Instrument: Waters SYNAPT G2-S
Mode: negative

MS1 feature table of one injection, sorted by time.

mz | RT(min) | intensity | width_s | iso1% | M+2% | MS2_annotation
243.123 | 4.36 | 1.4e4 | 33 | - | - |
221.079 | 4.36 | 8.8e3 | 25 | - | - |
149.061 | 4.36 | 6.0e3 | 21 | - | - |
507.109 | 4.36 | 5.9e3 | 12 | - | - |
373.184 | 4.44 | 2.5e5 | 12 | - | - |
493.131 | 4.44 | 3.0e4 | 16 | - | - |
441.170 | 4.44 | 2.2e4 | 12 | - | - |
259.096 | 4.44 | 1.2e4 | 17 | - | - |
449.104 | 4.44 | 1.2e4 | 16 | - | - |
282.133 | 4.44 | 9.4e3 | 17 | - | - |
361.183 | 4.44 | 8.6e3 | 16 | 21 | - |
267.159 | 4.50 | 3.1e4 | 12 | - | - |
263.128 | 4.50 | 2.4e4 | 17 | - | - |
347.168 | 4.50 | 7.2e3 | 17 | - | - |
525.028 | 4.50 | 7.1e3 | 87 | - | - |
395.167 | 4.50 | 6.8e3 | 16 | - | - |
285.169 | 4.50 | 5.9e3 | 21 | - | - |
391.100 | 4.50 | 5.4e3 | 21 | - | - |
262.111 | 4.56 | 3.4e4 | 24 | - | - |
433.204 | 4.56 | 2.0e4 | 21 | - | - |
439.156 | 4.56 | 1.5e4 | 21 | 23 | - |
363.162 | 4.56 | 5.9e3 | 24 | - | - |
364.994 | 4.56 | 5.1e3 | 33 | 20 | - |
321.042 | 4.64 | 1.4e6 | 34 | 13 | 5 |
387.199 | 4.64 | 2.1e4 | 13 | 22 | - |
266.139 | 4.64 | 1.7e4 | 20 | - | - |
380.171 | 4.64 | 1.3e4 | 17 | - | - |
241.086 | 4.64 | 1.2e4 | 34 | 18 | - |
175.025 | 4.64 | 7.4e3 | 17 | - | - |
121.030 | 4.64 | 4.8e3 | 34 | - | - |
155.108 | 4.70 | 5.7e4 | 13 | 9 | - |
221.079 | 4.70 | 3.1e4 | 13 | - | - |
199.097 | 4.70 | 2.5e4 | 13 | 11 | - |
240.123 | 4.70 | 1.8e4 | 22 | - | - |
379.140 | 4.70 | 1.2e4 | 20 | 17 | - |
440.988 | 4.70 | 1.1e4 | 37 | 18 | 11 |
257.081 | 4.70 | 1.1e4 | 63 | - | - |
319.045 | 4.70 | 1.0e4 | 17 | 13 | - |
341.026 | 4.70 | 8.6e3 | 29 | - | - |
265.143 | 4.70 | 8.0e3 | 17 | - | - |
367.046 | 4.70 | 7.9e3 | 29 | 22 | - |
665.068 | 4.70 | 6.8e3 | 25 | 30 | - |
508.216 | 4.70 | 5.8e3 | 25 | - | - |
355.137 | 4.70 | 5.7e3 | 20 | - | - |
543.123 | 4.70 | 5.1e3 | 25 | - | - |
256.154 | 4.78 | 2.3e4 | 17 | 15 | - |
287.105 | 4.78 | 1.6e4 | 13 | - | - |
343.023 | 4.78 | 1.6e4 | 36 | 17 | 8 |
285.133 | 4.78 | 8.8e3 | 17 | - | - |
375.163 | 4.84 | 1.1e5 | 17 | - | - |
383.168 | 4.84 | 3.1e4 | 34 | 20 | - |
397.144 | 4.84 | 1.4e4 | 25 | - | - |
391.193 | 4.84 | 6.7e3 | 25 | - | - |
507.145 | 4.84 | 4.8e3 | 53 | - | - |
349.000 | 4.92 | 2.2e5 | 37 | 14 | 6 |
269.044 | 4.92 | 1.2e5 | 37 | 15 | 2 |
186.113 | 4.98 | 4.1e4 | 20 | - | - |
155.108 | 4.98 | 2.7e4 | 12 | - | - |
221.079 | 4.98 | 1.9e4 | 12 | - | - |
199.097 | 4.98 | 1.3e4 | 17 | - | - |
203.128 | 5.04 | 2.9e4 | 17 | - | - | C10H19O4-
281.138 | 5.04 | 1.2e4 | 16 | - | - |
201.113 | 5.04 | 1.1e4 | 16 | - | - |
284.149 | 5.04 | 1.1e4 | 29 | - | - |
196.097 | 5.04 | 9.2e3 | 20 | - | - |
245.138 | 5.04 | 6.2e3 | 34 | - | - |
433.109 | 5.12 | 1.4e5 | 13 | - | - |
385.183 | 5.12 | 9.1e4 | 20 | 19 | - |
257.081 | 5.12 | 1.4e4 | 17 | - | - |
410.124 | 5.12 | 1.3e4 | 13 | - | - |
175.024 | 5.12 | 5.6e3 | 17 | - | - |
453.169 | 5.12 | 5.5e3 | 17 | - | - |
186.929 | 5.18 | 5.6e3 | 37 | - | - |
270.133 | 5.18 | 5.3e3 | 17 | - | - |
242.139 | 5.26 | 1.3e4 | 17 | - | - |
393.061 | 5.26 | 8.0e3 | 41 | 21 | - |
116.035 | 5.26 | 5.1e3 | 32 | - | - |
198.113 | 5.32 | 9.0e4 | 13 | 10 | - |
473.103 | 5.32 | 2.5e4 | 22 | - | - |
358.130 | 5.32 | 1.5e4 | 20 | - | - |
318.060 | 5.32 | 1.4e4 | 17 | 9 | - |
266.100 | 5.32 | 6.5e3 | 13 | - | - |
201.113 | 5.40 | 6.5e5 | 16 | 8 | - | C10H17O4-
223.095 | 5.40 | 1.1e5 | 16 | 10 | - |
387.163 | 5.40 | 6.6e4 | 16 | 18 | - |
139.113 | 5.40 | 5.7e4 | 16 | - | - |
703.357 | 5.40 | 4.4e4 | 16 | 36 | - |
321.060 | 5.40 | 2.0e4 | 16 | 19 | - |
343.042 | 5.40 | 1.6e4 | 16 | - | - |
801.322 | 5.40 | 1.0e4 | 16 | - | - |
365.023 | 5.40 | 1.0e4 | 16 | - | - |
469.174 | 5.40 | 9.1e3 | 20 | - | - |
725.339 | 5.40 | 6.9e3 | 16 | 43 | - |
291.081 | 5.40 | 6.3e3 | 29 | - | - |
487.082 | 5.46 | 6.8e4 | 17 | - | - |
363.163 | 5.46 | 8.5e3 | 25 | - | - |
445.240 | 5.46 | 4.9e3 | 12 | - | - |
299.054 | 5.52 | 5.7e3 | 16 | - | - |
513.064 | 5.60 | 6.2e3 | 95 | 29 | 13 |
351.051 | 5.66 | 4.7e4 | 24 | 18 | 8 |
